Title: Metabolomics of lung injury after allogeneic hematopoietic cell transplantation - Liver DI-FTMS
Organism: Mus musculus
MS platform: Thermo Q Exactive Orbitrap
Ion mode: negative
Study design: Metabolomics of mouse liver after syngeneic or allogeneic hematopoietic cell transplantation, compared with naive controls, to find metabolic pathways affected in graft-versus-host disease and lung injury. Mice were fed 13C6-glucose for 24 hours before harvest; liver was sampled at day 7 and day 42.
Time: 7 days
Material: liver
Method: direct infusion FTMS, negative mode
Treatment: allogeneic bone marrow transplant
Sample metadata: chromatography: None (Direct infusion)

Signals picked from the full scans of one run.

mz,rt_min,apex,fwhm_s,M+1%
855.595,1.06,1.7e5,285,-
920.335,1.06,9.1e4,22,-
792.547,1.06,8.7e4,32,-
558.334,1.06,8.2e4,32,-
856.604,1.33,1.2e5,54,-
1087.837,1.42,9.6e4,81,-
799.534,1.51,5.8e5,86,-
768.529,1.51,3.4e5,242,-
810.601,1.51,1.1e5,43,-
1174.821,1.51,9.6e4,248,-
1053.835,1.51,9.3e4,92,-
216.082,1.59,8.7e5,48,-
1287.825,1.59,1.0e5,108,-
877.594,1.68,1.3e5,48,-
1074.827,1.68,8.0e4,75,-
820.855,1.77,8.9e4,54,-
1439.807,1.86,2.8e5,269,-
720.591,1.86,8.6e4,221,-
1385.806,1.95,9.6e4,102,-
1590.793,1.95,7.9e4,102,-
1566.700,2.22,7.3e4,81,-
792.547,2.31,9.2e4,205,-
1387.818,2.31,8.5e4,70,-
776.574,2.31,7.3e4,22,-
216.082,2.40,8.3e5,32,-
766.540,2.40,7.7e5,27,-
831.598,2.40,2.7e5,97,-
876.591,2.40,1.7e5,113,82
920.748,2.40,8.8e4,54,-
640.530,2.40,6.9e4,54,-
810.600,2.49,1.1e5,65,-
740.517,2.49,8.1e4,92,-
766.540,2.76,7.9e5,43,-
916.717,2.76,1.0e5,86,-
917.721,2.76,9.6e4,86,-
639.526,2.76,8.2e4,32,-
835.614,2.76,7.7e4,81,-
892.723,2.85,1.6e5,43,-
876.591,2.85,1.6e5,97,-
810.601,2.85,1.2e5,38,-
904.340,2.85,9.5e4,70,-
911.790,2.85,9.1e4,54,-
876.741,2.85,8.5e4,32,-
926.767,2.85,8.5e4,59,-
880.757,2.85,8.3e4,54,-
750.545,2.85,7.9e4,108,-
640.521,2.85,7.9e4,43,-
821.632,2.85,7.0e4,59,-
636.516,2.85,6.5e4,27,-
905.770,2.94,1.9e5,129,89
896.739,2.94,1.5e5,118,-
878.597,2.94,1.5e5,102,76
681.497,2.94,8.2e4,48,-
915.723,2.94,7.9e4,75,-
858.610,2.94,7.7e4,54,-
891.705,2.94,7.3e4,38,-
900.762,2.94,6.8e4,38,-
899.744,3.03,2.1e5,188,-
877.594,3.03,1.6e5,54,-
808.594,3.03,1.5e5,38,-
902.769,3.03,1.1e5,81,91
889.707,3.03,8.6e4,54,-
881.761,3.03,8.0e4,43,-
924.755,3.03,7.5e4,65,-
831.601,3.12,2.9e5,59,76
900.753,3.12,2.6e5,129,33
895.728,3.12,1.6e5,145,-
173.442,3.12,1.2e5,48,-
908.788,3.12,9.0e4,65,-
921.752,3.12,8.5e4,81,-
678.487,3.12,8.5e4,81,-
686.514,3.12,8.3e4,59,-
558.334,3.12,8.1e4,97,-
875.588,3.21,1.7e5,118,-
856.601,3.21,1.5e5,199,76
919.736,3.21,1.1e5,140,-
925.758,3.21,8.2e4,27,-
814.517,3.21,8.1e4,102,-
235.171,3.21,7.1e4,65,-
908.779,3.30,1.3e5,280,86
877.747,3.30,8.7e4,38,-
848.651,3.30,8.0e4,108,-
679.491,3.30,7.0e4,75,-
834.611,3.39,1.2e5,92,-
1568.775,3.48,1.0e5,118,-
747.540,3.48,9.0e4,199,-
474.287,3.66,1.0e6,65,9
325.185,3.66,8.5e5,75,15
794.536,3.66,5.7e5,70,-
952.838,3.66,3.3e5,253,-
792.520,3.66,1.8e5,59,-
1018.830,3.66,1.6e5,248,-
291.200,3.66,1.5e5,70,-
756.541,3.66,1.4e5,70,72
769.504,3.66,1.3e5,92,-
774.530,3.66,1.3e5,81,-
1219.821,3.66,1.3e5,248,-
804.551,3.66,1.2e5,43,-
823.524,3.66,1.2e5,81,-
1187.831,3.66,1.2e5,221,-
820.514,3.66,1.1e5,48,79
1390.805,3.66,1.1e5,118,-
775.534,3.66,1.1e5,43,-
1053.835,3.66,1.0e5,118,-
870.521,3.66,1.0e5,70,-
860.530,3.66,9.4e4,48,-
920.848,3.66,9.3e4,118,-
773.528,3.66,9.2e4,32,-
1338.809,3.75,2.0e6,275,-
795.545,3.75,8.7e5,32,-
796.524,3.75,3.6e5,86,-
766.504,3.75,1.7e5,102,56
792.511,3.75,1.5e5,86,-
311.169,3.75,1.4e5,81,-
755.537,3.75,1.3e5,92,-
750.509,3.75,1.3e5,59,-
777.540,3.75,1.2e5,54,-
754.534,3.75,1.2e5,81,-
1254.714,3.75,1.2e5,264,-
1087.837,3.75,1.2e5,118,-
1184.815,3.75,1.2e5,215,-
865.504,3.75,1.1e5,92,-
899.598,3.75,1.0e5,70,-
779.556,3.75,9.6e4,43,-
737.524,3.75,9.6e4,70,-
1487.813,3.75,9.1e4,65,-
321.238,3.75,9.0e4,70,-
864.544,3.75,8.3e4,27,-
152.312,3.75,8.2e4,81,-
637.520,3.75,7.1e4,118,-
886.846,3.84,3.0e5,269,-
831.596,3.84,2.5e5,118,-
786.853,3.84,1.4e5,258,-
1324.814,3.84,1.2e5,242,-
817.504,3.84,1.2e5,92,-
1385.807,3.84,1.1e5,124,-
1387.819,3.84,1.1e5,113,-
1487.696,3.84,9.9e4,258,-
772.524,3.84,9.9e4,65,-
769.514,3.84,8.7e4,32,-
1421.703,3.84,7.4e4,32,-
639.526,3.84,7.4e4,48,-
265.148,3.93,1.6e5,75,-
834.606,3.93,1.1e5,102,-
751.524,3.93,1.1e5,97,-
865.547,3.93,9.6e4,38,-
1522.691,3.93,8.7e4,124,-
852.844,4.11,1.1e5,232,-
1441.804,4.11,1.0e5,118,-
752.528,4.20,1.2e5,65,-
1286.704,4.20,1.1e5,92,-
572.482,4.20,9.5e4,124,-
156.090,4.20,9.2e4,81,-
863.540,4.20,8.9e4,48,-
717.611,4.20,8.7e4,43,-
810.599,4.29,1.2e5,129,-
1074.827,4.29,1.1e5,113,-
743.544,4.29,7.7e4,113,-
640.521,4.29,7.5e4,59,-
163.422,4.29,7.3e4,75,-
216.082,4.38,8.2e5,22,-
876.589,4.38,1.4e5,54,-
1287.825,4.38,1.3e5,108,-
1004.826,4.38,7.5e4,48,-
808.592,4.47,1.5e5,129,-
1258.822,4.47,8.2e4,59,-
776.574,4.47,8.0e4,38,-
1220.713,4.47,7.9e4,65,-
1388.695,4.56,9.2e4,102,-
1342.730,4.56,7.5e4,43,-
1554.681,4.56,7.0e4,54,-
1421.704,4.56,6.7e4,38,-
832.603,4.65,2.3e5,65,-
856.604,4.65,1.6e5,59,-
1590.793,4.65,9.3e4,97,-
1524.801,4.65,8.0e4,118,-
680.494,4.65,7.0e4,32,-
834.611,4.74,1.1e5,75,-
1454.702,4.74,8.9e4,232,-
848.651,4.74,8.5e4,22,-
558.334,4.74,7.9e4,92,-
878.597,4.83,1.3e5,48,89
1490.800,4.83,1.1e5,253,-
1322.703,4.83,9.3e4,118,-
737.589,4.83,8.8e4,97,-
750.545,4.83,7.4e4,48,-
1276.739,4.83,7.0e4,54,-
766.541,4.92,6.8e5,43,-
216.082,5.01,8.3e5,38,-
683.504,5.09,1.0e5,264,-
919.736,5.18,1.3e5,59,-
881.757,5.18,8.6e4,32,-
868.564,5.27,5.2e5,65,-
685.511,5.27,9.2e4,178,-
816.533,5.36,8.7e5,22,-
794.540,5.36,4.9e5,86,47
899.750,5.36,3.8e5,65,25
831.601,5.36,3.3e5,75,-
905.770,5.36,3.0e5,59,48
889.707,5.36,1.2e5,48,80
